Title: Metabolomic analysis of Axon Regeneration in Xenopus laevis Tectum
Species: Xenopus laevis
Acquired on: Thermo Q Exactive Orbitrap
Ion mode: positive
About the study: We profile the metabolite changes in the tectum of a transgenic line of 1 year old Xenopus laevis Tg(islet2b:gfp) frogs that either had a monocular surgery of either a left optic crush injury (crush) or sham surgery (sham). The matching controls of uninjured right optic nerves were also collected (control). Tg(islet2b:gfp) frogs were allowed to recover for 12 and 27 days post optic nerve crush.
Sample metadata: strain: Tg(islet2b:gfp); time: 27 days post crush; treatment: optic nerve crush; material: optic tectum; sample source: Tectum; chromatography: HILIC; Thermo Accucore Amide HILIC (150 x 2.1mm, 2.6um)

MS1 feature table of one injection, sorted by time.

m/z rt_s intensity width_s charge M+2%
405.2596 150 3.2e5 7 - -
462.2962 150 3.1e5 8 - -
729.4154 150 3.0e5 10 - -
410.1852 150 3.0e5 8 - -
480.2882 150 3.0e5 12 - -
495.0882 150 3.0e5 9 - -
686.3928 150 3.0e5 9 - -
526.4295 150 2.9e5 7 - -
244.1898 150 2.9e5 8 - -
340.2564 150 2.9e5 8 - -
200.2364 150 2.9e5 10 - -
342.1004 150 2.8e5 12 - -
468.3876 150 2.8e5 7 - -
315.3074 150 2.8e5 12 - -
313.3643 150 2.7e5 6 - -
299.3490 150 2.7e5 9 - -
428.3352 150 2.7e5 10 - -
414.1459 150 2.6e5 8 - -
155.1173 150 2.6e5 10 - -
284.3426 150 2.6e5 7 - -
276.2675 150 2.5e5 10 - -
374.2608 150 2.5e5 8 - -
230.2470 150 2.3e5 10 - -
588.2751 150 2.3e5 8 - -
773.4412 150 2.3e5 7 - -
394.2112 150 2.2e5 5 - -
310.2726 150 2.1e5 19 - -
242.2104 150 2.1e5 8 - -
740.4325 150 2.0e5 12 - -
366.1592 150 2.0e5 6 - -
544.2492 150 2.0e5 8 - -
529.2695 150 1.9e5 9 - -
498.2369 150 1.9e5 7 - -
159.1122 150 1.9e5 10 - -
206.1016 150 1.9e5 9 - -
673.3374 150 1.8e5 7 - -
97.0398 150 1.8e5 6 - -
287.3398 150 1.7e5 10 - -
87.7024 151 2.3e5 7 - -
87.7031 151 2.2e5 3 - -
789.3348 151 1.8e5 5 - -
203.1747 153 9.0e5 9 - -
271.2733 153 7.7e5 7 - -
285.2889 153 7.1e5 6 - -
453.2078 153 6.0e5 5 - -
752.5124 153 5.6e5 6 1 -
121.0160 153 4.5e5 5 - -
387.0854 153 3.9e5 12 - -
625.3892 153 3.2e5 7 - -
286.3092 153 2.3e5 10 - -
512.4135 153 2.1e5 9 - -
438.3768 153 1.9e5 15 - -
479.2943 153 1.8e5 9 - -
272.2572 154 1.7e6 6 1 -
182.1031 154 1.7e6 4 - -
132.0028 154 1.7e6 4 - -
87.1001 154 1.4e6 3 - -
317.2138 154 1.4e6 6 - -
298.3455 154 1.4e6 6 - -
348.3246 154 1.3e6 6 - -
123.0789 154 1.2e6 6 - -
100.1122 154 1.2e6 4 - -
320.2879 154 1.2e6 6 - -
338.2425 154 1.2e6 7 - -
95.0606 154 1.2e6 5 - -
282.1900 154 1.2e6 4 - -
312.3611 154 1.2e6 5 - -
270.2781 154 1.1e6 6 - -
340.3924 154 1.0e6 6 - -
313.3200 154 9.7e5 6 - -
196.2053 154 8.9e5 6 - -
313.1971 154 8.5e5 5 - -
182.1897 154 8.4e5 6 - -
299.3047 154 8.1e5 4 - -
284.3380 154 8.0e5 6 - -
437.2340 154 7.9e5 6 1 -
621.4378 154 7.9e5 6 - -
509.2856 154 7.3e5 5 - -
481.2599 154 6.0e5 6 - -
284.3400 154 5.9e5 8 - -
354.4079 154 5.8e5 9 - -
433.2821 154 5.6e5 7 - -
376.3558 154 5.6e5 12 - -
114.1276 154 5.4e5 7 - -
114.1106 154 5.2e5 12 - -
115.1229 154 5.1e5 7 - -
173.0779 154 4.5e5 12 - -
796.5378 154 3.5e5 7 - -
156.0416 154 3.5e5 6 - -
87.7062 154 3.3e5 4 - -
434.2651 154 3.3e5 13 - -
372.2418 154 3.3e5 7 - -
226.9506 154 3.2e5 9 - -
82.0529 154 3.1e5 9 - -
700.4181 154 3.1e5 7 - -
193.1330 154 3.1e5 12 - -
460.2673 154 3.0e5 5 - -
283.1740 154 2.9e5 10 - -
310.2209 154 2.9e5 6 - -
326.2160 154 2.8e5 6 - -
155.1537 154 2.7e5 7 - -
87.7049 154 2.7e5 6 - -
697.4380 154 2.7e5 7 - -
789.3657 154 2.6e5 4 - -
669.4156 154 2.5e5 8 - -
545.2434 154 2.4e5 8 - -
362.2462 154 2.4e5 8 - -
330.1985 154 2.3e5 8 - -
339.2628 154 2.3e5 5 - -
87.7039 154 2.2e5 7 - -
350.3250 154 2.2e5 7 - -
138.0657 154 2.2e5 8 - -
482.4031 154 2.2e5 6 - -
609.3855 154 2.1e5 6 - -
389.2497 154 2.0e5 7 - -
326.2522 154 1.9e5 6 - -
440.3563 154 1.8e5 7 - -
303.1194 154 1.7e5 7 - -
322.1333 154 1.6e5 15 - -
268.2624 154 1.6e5 9 - -
146.0684 154 1.6e5 7 - -
213.2317 154 1.4e5 7 - -
81.0451 159 1.7e6 5 - -
273.1661 159 1.6e6 7 - -
228.2676 159 1.6e6 4 - -
620.4341 159 1.6e6 4 1 -
217.1038 159 1.6e6 6 - -
256.1743 159 1.6e6 4 1 -
365.1556 159 1.4e6 4 - -
349.1816 159 1.4e6 4 1 -
462.3475 159 1.4e6 4 1 31
476.3045 159 1.4e6 7 1 -
352.1809 159 1.3e6 7 1 -
342.3351 159 1.3e6 4 - -
324.1496 159 1.3e6 4 1 -
118.1225 159 1.3e6 4 - -
103.0947 159 1.3e6 5 - -
610.3689 159 1.2e6 4 1 26
205.0786 159 1.2e6 4 1 -
282.1899 159 1.2e6 13 1 -
139.1224 159 1.1e6 4 - -
488.3559 159 1.1e6 4 1 -
664.4601 159 1.1e6 4 1 -
409.1816 159 1.1e6 4 - -
123.0788 159 1.1e6 5 - -
272.2572 159 1.1e6 13 - -
296.2934 159 1.1e6 4 - -
566.3430 159 1.1e6 4 1 39
312.3610 159 1.0e6 4 - -
141.1381 159 1.0e6 4 - -
321.1296 159 1.0e6 4 - -
314.3040 159 1.0e6 8 - -
312.2882 159 1.0e6 4 - -
111.0916 159 9.9e5 4 - -
340.3922 159 9.6e5 4 1 -
641.3632 159 9.2e5 4 1 -
553.3111 159 9.2e5 3 - -
453.2075 159 9.2e5 4 - -
270.2780 159 9.1e5 4 1 -
597.3372 159 9.1e5 4 1 -
374.3400 159 9.0e5 4 1 -
522.3171 159 8.8e5 4 1 32
242.2831 159 8.5e5 4 - -
393.2076 159 8.4e5 4 - -
130.1587 159 8.2e5 4 - -
277.1036 159 8.1e5 4 - -
116.1068 159 8.1e5 4 - -
277.1129 159 8.0e5 8 - -
698.4209 159 7.9e5 4 1 31
132.1015 159 7.9e5 4 - -
708.4860 159 7.7e5 4 1 -
388.3919 159 7.7e5 4 - -
328.2314 159 7.7e5 4 - -
366.2906 159 7.6e5 7 1 19
437.2337 159 7.6e5 5 - -
587.2722 159 7.5e5 4 1 -
91.0543 159 7.5e5 4 - -
97.0761 159 7.4e5 7 - -
313.3198 159 7.4e5 4 1 -
685.3893 159 7.2e5 4 - -
153.1381 159 7.1e5 6 - -
256.2623 159 6.9e5 4 - -
331.2076 159 6.8e5 4 - -
537.3374 159 6.7e5 4 - -
444.3299 159 6.6e5 4 1 -
493.3112 159 6.4e5 4 - -
330.3140 159 6.3e5 4 - -
270.3143 159 6.3e5 8 - -
212.1484 159 6.2e5 7 - -
203.1746 159 6.1e5 4 - -
564.3566 159 6.0e5 13 1 -
271.2732 159 5.9e5 4 - -
313.1972 159 5.9e5 7 - -
608.3825 159 5.9e5 4 1 -
543.2462 159 5.8e5 6 - -
675.3243 159 5.7e5 4 1 -
285.2889 159 5.5e5 7 1 -
338.2593 159 5.3e5 4 - -
144.9816 159 5.2e5 3 - -
509.2853 159 5.1e5 4 1 -
